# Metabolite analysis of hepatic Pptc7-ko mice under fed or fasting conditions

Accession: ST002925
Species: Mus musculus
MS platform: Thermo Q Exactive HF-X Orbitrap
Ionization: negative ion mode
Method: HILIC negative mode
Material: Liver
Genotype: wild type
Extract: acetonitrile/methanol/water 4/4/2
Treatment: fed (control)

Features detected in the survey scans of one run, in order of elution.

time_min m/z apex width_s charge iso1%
15.42 154.966 1.0e6 21 - -
15.44 76.969 1.2e6 4 - -
15.47 76.969 1.3e6 4 - -
15.48 373.898 1.5e6 438 - -
15.49 88.039 1.8e6 4 - -
15.49 136.935 8.0e5 143 - -
15.54 103.039 6.6e5 109 - -
15.55 172.998 9.0e5 45 - -
15.56 76.969 1.2e6 5 - -
15.66 140.985 1.4e6 7 - -
15.66 172.917 8.1e5 12 - -
15.73 470.885 1.0e6 346 - -
15.74 127.000 8.4e5 114 - -
15.74 337.898 8.0e5 211 - -
15.75 140.985 1.4e6 4 - -
15.82 96.969 1.3e6 144 - -
15.84 88.039 2.2e6 87 - -
15.85 352.858 2.7e6 404 - -
15.85 274.880 2.2e6 440 - -
15.88 120.037 1.3e6 42 - -
15.90 172.918 7.0e5 7 - -
15.92 432.833 4.0e6 367 - -
15.96 76.969 1.3e6 24 - -
15.98 140.985 1.5e6 9 - -
15.99 610.791 8.9e5 104 - -
16.04 101.023 1.5e6 7 - -
16.04 76.969 1.2e6 3 - -
16.06 136.990 3.0e6 8 - -
16.09 91.029 1.1e6 2 - -
16.10 413.825 1.9e6 386 - -
16.10 76.969 1.3e6 4 - -
16.13 172.915 8.8e5 4 - -
16.14 140.985 1.5e6 14 - -
16.14 154.967 1.0e6 13 - -
16.16 91.029 1.3e6 4 - -
16.20 155.038 8.9e5 4 - -
16.21 136.935 8.8e5 22 - -
16.24 136.990 2.7e6 5 - -
16.26 91.029 1.1e6 16 - -
16.27 82.953 4.7e6 20 - -
16.27 373.864 1.8e6 398 - -
16.27 84.950 1.8e6 44 - -
16.28 172.916 9.0e5 13 - -
16.28 173.000 8.8e5 17 - -
16.29 75.008 7.3e5 55 - -
16.33 294.942 2.1e6 477 - -
16.36 76.969 1.4e6 23 - -
16.36 353.857 8.5e5 205 - -
16.37 412.825 5.9e6 406 - -
16.37 210.931 5.1e6 489 - -
16.37 490.803 3.4e6 300 - -
16.37 140.985 1.5e6 6 - -
16.37 287.912 1.2e6 386 - -
16.37 295.920 1.0e6 417 - -
16.38 688.714 1.5e6 203 - -
16.41 120.037 1.3e6 32 - -
16.44 155.036 1.1e6 27 - -
16.44 172.998 9.4e5 45 - -
16.47 509.813 4.2e6 343 - -
16.48 140.985 1.5e6 7 - -
16.48 154.967 1.0e6 7 - -
16.50 172.810 3.4e6 42 - -
16.50 232.694 2.0e6 42 - -
16.50 84.950 1.6e6 16 - -
16.50 155.129 1.2e6 9 - -
16.50 173.108 1.2e6 11 - -
16.50 91.029 1.2e6 28 - -
16.50 310.547 8.5e5 9 - -
16.50 233.159 7.2e5 4 - -
16.50 292.566 6.9e5 37 - -
16.51 214.968 1.4e6 488 - -
16.51 214.914 9.6e5 279 - -
16.51 127.000 8.8e5 95 - -
16.52 130.956 9.8e5 204 - -
16.59 156.943 2.0e6 454 - -
16.60 174.961 2.9e6 523 - -
16.60 393.904 1.8e6 429 - -
16.60 173.001 7.4e5 12 - -
16.60 276.932 7.0e5 324 - -
16.63 154.967 8.8e5 7 - -
16.65 140.985 1.5e6 4 - -
16.68 689.714 7.9e5 136 - -
16.70 116.025 1.1e6 315 - -
16.71 431.835 5.1e6 383 - -
16.71 136.990 2.9e6 30 - -
16.71 552.767 2.3e6 311 - -
16.71 84.950 1.7e6 10 - -
16.71 237.950 1.6e6 543 - -
16.71 442.867 7.1e5 28 - -
16.72 82.953 4.9e6 17 - -
16.72 628.747 3.7e6 318 - -
16.72 236.953 2.2e6 524 - -
16.72 547.864 1.2e6 197 - -
16.72 690.712 7.7e5 130 - -
16.73 234.929 2.5e6 468 - -
16.73 133.013 8.4e5 116 - -
16.73 136.935 8.2e5 17 - -
16.75 510.810 3.4e6 319 - -
16.75 364.889 2.1e6 394 - -
16.75 235.921 1.6e6 476 - -
